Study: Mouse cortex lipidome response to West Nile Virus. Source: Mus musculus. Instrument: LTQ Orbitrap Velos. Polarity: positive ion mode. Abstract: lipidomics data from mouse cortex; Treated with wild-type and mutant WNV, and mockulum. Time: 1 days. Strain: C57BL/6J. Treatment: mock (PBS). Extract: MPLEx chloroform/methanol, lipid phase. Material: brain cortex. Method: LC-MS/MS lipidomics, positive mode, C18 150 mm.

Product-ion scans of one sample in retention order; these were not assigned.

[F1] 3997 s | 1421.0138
70-100%: 794.5439,846.5487,1402.6407
30-70%: 460.7616,999.5679,1200.8885
10-30%: 1083.7274

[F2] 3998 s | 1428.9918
70-100%: 575.6431,603.3104,852.5690,941.3523,1198.9355,1411.1824
30-70%: 602.6334,807.9723,853.6931,1173.9916,1341.3431
10-30%: 437.1421,603.9659,709.6285,795.4092,1412.0929

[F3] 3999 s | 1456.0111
70-100%: 879.6234,1437.1997
30-70%: 605.8667,849.5298,850.5015,853.5405,877.7029,954.5586,1070.7947,1204.2961
10-30%: 554.6373,576.5973,727.6282,851.9451,878.8162,1357.0157,1376.2013,1401.0841,1412.6958
0-10%: 406.3377

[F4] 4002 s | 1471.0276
70-100%: 1415.8425
30-70%: 853.4293,871.3845,873.4586,874.4286,896.6649,1414.8483
10-30%: 597.4874,821.7892,836.5399,841.6841,856.3237,878.0763,879.4758,895.5541,903.6473,904.5947,1023.5490,1106.6290,1186.1321,1207.0394,1412.6365,1416.5801,1453.1641
0-10%: 551.6743,567.1682,830.7061,849.5896,854.6050,869.3508,875.5516,892.3674,921.7748,923.5410,1050.8668,1426.1542

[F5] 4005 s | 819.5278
70-100%: 801.6178
30-70%: 198.0814,419.4751,451.4605,565.4557,577.7054,647.8055,649.6089,761.7567,789.6190,802.8981
10-30%: 465.6634,521.5142,567.1528,607.5835,621.5234,651.2262,693.5405

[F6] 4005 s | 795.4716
70-100%: 615.6980
30-70%: 264.2133,265.2208,614.7651,633.8289
10-30%: 461.5294,603.8770,685.8156,723.7957,776.6530,777.9353
0-10%: 181.0740,185.0780,197.0368,229.0944,239.1238,243.1547,257.0497,285.2020,363.1957,397.2950,403.4102,408.4991,487.3653,585.5067,616.5712,617.6418,629.7193,644.4294,654.5676,687.3915,711.4764,714.6497,759.7319,761.2762,767.6765

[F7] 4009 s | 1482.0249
70-100%: 877.5696,878.6411,879.5121
30-70%: 876.5862,880.5095
10-30%: 602.5442,603.5685,604.5219,605.6394,875.5153
0-10%: 601.6329,626.6887,830.3685,831.7721,850.6135,854.7078,857.4456,859.5120,860.5446,861.6749,874.6201,881.5653,883.5547,899.5880,902.5819,905.6521,923.5348,1090.8816,1093.5566,1123.5719,1141.5137,1216.9963,1420.3179,1439.1600,1463.6761,1464.5830

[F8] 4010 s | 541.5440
70-100%: 469.5197,532.5152
30-70%: 227.1434,249.2526,308.0177,373.3455,387.3222,467.7016
10-30%: 156.0301,242.2410,269.1573,317.3316,433.3009,457.4581,496.4428,497.4445,531.2733,537.5452
0-10%: 523.5223

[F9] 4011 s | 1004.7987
70-100%: 986.1721,986.9448
30-70%: 410.2600,927.0909,969.0140
10-30%: 378.2495,431.3464,612.6776,635.4461,766.4384,780.7781,799.0399,908.7064,933.1318,939.9677,958.9269,960.0242,962.0510,975.6188,977.6378
0-10%: 577.8206,607.5061,610.9214,627.0671,847.0308,852.4525,855.8102,946.2889,987.8993

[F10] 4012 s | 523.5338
70-100%: 469.5575
30-70%: 468.6555
0-10%: 224.2379,239.2036,299.1792,347.8933,430.4203,448.5486,450.4932,451.4681,506.2485

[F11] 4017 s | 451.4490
70-100%: 397.4240
10-30%: 377.3453
0-10%: 361.3904,379.3611

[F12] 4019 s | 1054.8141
70-100%: 995.7688
30-70%: 871.8455,1017.7462
10-30%: 449.4418,527.0608,550.6899,759.5469,768.7257,830.5260,919.6737,1018.5530
0-10%: 956.6041

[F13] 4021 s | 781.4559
70-100%: 603.6340
30-70%: 389.3022,600.8141,601.8223,619.0748,619.8754,709.8159,723.8728,761.2177,762.7054,764.5638
10-30%: 175.0728,420.3482,474.0185,479.4660,483.3838,640.6575,683.5463,737.6604,738.3746
0-10%: 589.6289

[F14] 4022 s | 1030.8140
70-100%: 522.5702,1001.1194
30-70%: 592.4843,707.6975,766.4562,973.8851,1013.0400,1013.8862
10-30%: 234.1352,262.2828,380.0380,466.3492,505.3456,525.2441,593.3087,611.3202,702.7686,704.7164,744.3944,826.0096,889.7300,910.9094,971.6545,976.0763,984.0421,1000.0253
0-10%: 399.3163,549.5533,635.6128,774.4265

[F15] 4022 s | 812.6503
70-100%: 184.0731
30-70%: 207.9977
10-30%: 120.9661,185.0768
0-10%: 95.0857,107.0857,109.1013,110.0208,121.1011,123.1162,124.9995,146.9818,186.0781,197.0807,264.2679,265.2687,605.5475

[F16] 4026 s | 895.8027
70-100%: 397.1038,567.7648,613.2047,617.2949,849.6809,853.0735,860.7906,877.9651,879.0742
30-70%: 206.2509,497.5809,498.8052,555.9526,575.6325,622.7847,638.8006,683.7428,693.7372,711.9651,775.6958,789.5345,812.7584,836.8079,837.5676,859.4005
10-30%: 351.2300,403.4228,507.5338,565.4918,584.3707,621.6736,643.4772,839.0734

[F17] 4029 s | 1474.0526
70-100%: 899.4834
30-70%: 575.5828,849.3909,871.4248,877.5682,897.5095
10-30%: 577.5295,597.5006,603.6710,625.4436,851.5837,853.4862,873.5886,875.5176
0-10%: 339.2903,599.5710,601.5349,623.5286,649.6926,825.5043,831.4797,847.5116,850.2418,859.3513,872.4696,874.5002,879.5449,881.5343,898.5062,900.4403,923.5233,1416.8450,1456.0042

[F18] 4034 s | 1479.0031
70-100%: 876.5239,877.5944,878.5776
30-70%: 602.5071,603.5381,604.5518,875.4807,879.4452
10-30%: 601.5272,605.5623
0-10%: 578.6581,628.6240,851.4266,852.5981,853.4810,857.5375,858.5149,859.4939,860.4755,880.3821,901.4994,902.4774,903.5568

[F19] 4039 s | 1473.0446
70-100%: 849.5309,874.4912,897.5721
30-70%: 575.6279,601.4692,851.3508,855.8776,871.6027,872.5442,873.5647,875.3604,876.6154,877.5431,879.5706,895.5234,896.5563
10-30%: 597.4871,599.6685,600.3752,602.6550,623.5149,624.6848,847.3958,850.3850,853.5199,870.8971,878.6177,882.9236,898.6438,899.3464,911.6118,923.6832,924.5837,1193.7010,1239.6852,1454.8784

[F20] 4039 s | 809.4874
70-100%: 629.6068
30-70%: 646.6889,647.7272,670.5006
10-30%: 222.9498,251.0458,382.2833,383.3486,385.4185,481.4026,572.5426,585.5370,617.6466,698.5559,751.7620,766.4170,775.4164,777.8009,791.6301
0-10%: 225.1363,455.5042,477.4011,528.4331,598.7239,624.6964,628.1155,640.1592,686.3934,697.6835,790.8485

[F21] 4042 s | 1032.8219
70-100%: 931.9038,973.6827,1013.9924,1015.0470
30-70%: 347.1458,611.6137,660.6936,767.3542,775.6417,792.6371,842.1093,879.3285,908.7546,943.6985,979.3138,989.0232,990.5634,999.2649,1005.0996
10-30%: 478.3067,663.6808,752.7788,768.7394,976.6797,987.6652,1000.2463

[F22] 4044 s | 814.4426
70-100%: 814.4437
30-70%: 184.0727
10-30%: 673.5170
0-10%: 120.9657,164.0070,174.0917,224.9187,333.2981,352.7560,482.5047,483.2079,609.6586,662.8914

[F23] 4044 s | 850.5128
70-100%: 762.7114,790.0300,795.0171,831.9720,832.7513
30-70%: 180.9926,238.8619,391.4723,474.5779,480.5079,576.6901,607.4711,710.9612,743.8048,752.6031,816.8101,843.3580
10-30%: 804.5571

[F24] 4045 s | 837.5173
70-100%: 653.7994,819.6501,820.6823
30-70%: 490.2748,773.8396,791.4961,829.0787
10-30%: 212.0952,386.3650,570.7844,611.3934,639.4181,655.6273,658.6515,740.6860,761.7678,764.9838,775.6512,777.5040,778.7825,780.3185
0-10%: 184.0016,438.3853,482.3622,628.3138,707.8101,753.1377,808.0276

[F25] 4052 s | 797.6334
70-100%: 197.0804,797.6332
30-70%: 198.0838
0-10%: 95.0855,109.1009,121.1010,123.1170,135.1167,149.1321,161.1317,163.1485,199.0856,765.6031,766.6144

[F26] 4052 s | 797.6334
70-100%: 797.6395
10-30%: 197.0553
0-10%: 198.0666,231.2105,265.1676,278.0788,351.2893,414.3123,475.6913,535.9274,544.4912,545.6237,550.5175,553.4447,559.5056,583.5898,586.5958,605.5457,611.5878,613.6488,617.6826,619.4591,647.5904,657.5435,658.5276,660.6311,673.6942,700.7340,701.5989,715.6089,741.3813,755.7101,765.7031,766.7906,779.8188,788.4851

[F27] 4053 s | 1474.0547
70-100%: 875.4966,899.5221
30-70%: 601.5541,851.5439,873.5033,877.5579,901.5608
10-30%: 577.5364,599.5400,603.6749,625.5767,849.5035,900.5068
0-10%: 575.5691,600.4860,605.6061,624.8916,626.5077,627.5171,833.4274,850.5983,852.5676,853.6804,854.6858,855.5959,857.5273,859.4203,871.3638,872.5901,874.4567,878.6553,881.5803,882.7755,897.5868,898.6130,1458.1343

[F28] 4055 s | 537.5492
70-100%: 483.5166
10-30%: 463.5070
0-10%: 150.0333,153.1509,167.1773,223.1868,238.2889,239.2624,253.2671,262.2419,281.2777,307.2017,309.3009,314.6569,445.4323,520.0239

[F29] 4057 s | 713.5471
70-100%: 197.0069
30-70%: 629.6575,695.7264,696.6674
10-30%: 237.0571,393.3211,461.3189,515.5874,517.4827,529.4578,535.3293,589.5644,628.6736,681.6025,694.9691
0-10%: 161.1727,173.1229,257.1829,285.3253,295.2171,345.2637,353.2602,361.1979,379.1381,439.3097,467.1131,471.4210,530.5128,532.6428,563.4579,575.3096,603.4688,630.4852,631.5614,633.4388,683.3569

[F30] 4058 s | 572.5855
70-100%: 149.1685,554.5833
30-70%: 202.1640,205.0673,285.0198,501.4388,518.7844,541.4714,555.4723

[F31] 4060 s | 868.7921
70-100%: 207.9977
30-70%: 184.0727
10-30%: 101.8629,120.9664,185.1530,238.7850,262.9422,280.0499,318.6762,325.3322,327.3348,395.3418,447.7002,451.4500,528.0676,567.4481,581.0255,685.4125,733.7228,746.1857,806.5723

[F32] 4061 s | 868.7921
70-100%: 850.9136
30-70%: 555.1296
10-30%: 602.5002,614.6204,660.0889,685.3324,736.3137,794.8552,809.4629,810.9739,851.6471,853.7135,855.4686,856.6359
0-10%: 235.2227,304.8992,320.1102,373.3797,455.2092,518.1540,576.7112,612.5730,683.5676,711.0492,759.0870,770.5970,796.7284

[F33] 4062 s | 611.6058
70-100%: 356.0864
30-70%: 283.3358,311.1468,325.3338,391.3344,461.2847,539.5909,555.3832,569.5416,589.6380,593.5571,603.1196
10-30%: 168.9376,185.2044,203.2466,206.1684,266.9980,284.2707,308.0983,309.2757,351.3835,355.0913,357.1978,404.3746,433.4462,441.3737,465.6658,483.5152,487.5005,505.6609,511.7988,529.6059,537.4638,541.6727,575.8821,594.5453

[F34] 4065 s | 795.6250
70-100%: 197.0444
30-70%: 763.6866
10-30%: 285.1971,543.4968,585.6152,599.6511,611.4827,671.5590,699.6510,777.6667
0-10%: 237.1124,340.9889,399.3225,439.3478,487.4509,495.3431,509.4043,517.7950,529.4995,549.4374,575.4268,597.4259,603.5579,619.5785,631.5942,645.7052,654.7187,657.3997,673.6605,685.5933,713.5525,725.6277,739.6364,764.6580,765.6263,767.8381

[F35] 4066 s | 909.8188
70-100%: 909.8090
10-30%: 649.5580
0-10%: 250.0627,311.1992,397.3621,415.4778,429.0585,441.4989,471.4159,481.4359,585.4310,599.5180,603.5979,651.2987,658.8732,681.0862,704.8361,713.5254,725.6885,770.8678,771.6650,774.8269,782.3486,799.8518,811.8153,815.6116,821.8987,826.6736,829.7039,849.4773,850.9600,852.0059,852.9431,867.5387,881.1243,891.8148

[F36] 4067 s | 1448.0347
70-100%: 874.4222
30-70%: 575.5085,823.5248,824.4624,850.6101,871.6619,872.4404,873.5237,900.5608
10-30%: 576.6146,578.3816,597.5406,599.8021,623.7321,798.6259,800.0416,828.7029,842.7866,845.4463,846.6866,849.6483,852.2592,854.4607,856.5488,858.1421,875.4988,881.7141,899.5494,901.6279,1391.1561
0-10%: 550.3837,598.7677,795.7690,878.8497,1176.1279,1191.9644

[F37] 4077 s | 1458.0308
70-100%: 853.5704,880.5837
30-70%: 577.5260,851.6671,852.6779,854.6377,855.7683,878.2139,879.4144,881.4771
10-30%: 393.3296,578.4979,579.6310,580.8058,604.5542,605.7159,807.7573,822.4073,833.6937,849.3771,861.4652,875.6501,882.2826,895.5164,897.5446,1094.8867,1175.8531,1267.1698,1286.6163,1316.1279,1356.7323,1397.9934,1422.1658,1423.0417,1439.4877,1440.5038

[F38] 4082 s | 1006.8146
70-100%: 264.2061,602.7341,951.8834,989.0552
30-70%: 588.8766,589.6840,616.7352,635.8978,823.8698,894.3337,988.0239,997.6604
10-30%: 341.3802,353.2776,412.3741,466.0216,478.5169,586.4320,620.6968,666.2941,712.7147,717.8492,741.0511,755.3274,768.7219,793.7363,804.9758,859.7760,864.9562,909.4282,910.3594,943.8317,950.1071,969.6017,970.8472,990.2130

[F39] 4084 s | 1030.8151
70-100%: 970.7595
10-30%: 846.8295,971.7855
0-10%: 264.2547,383.8091,584.6511,585.5060,586.8156,610.6069,611.7283,612.6670,613.7156,615.8134,628.7626,632.6787,701.5882,845.7327,969.8571,991.2697,1012.0183,1013.0413

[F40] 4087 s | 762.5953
70-100%: 183.9834
0-10%: 184.9547,186.0272,577.4768,621.5734,719.4197,744.6681
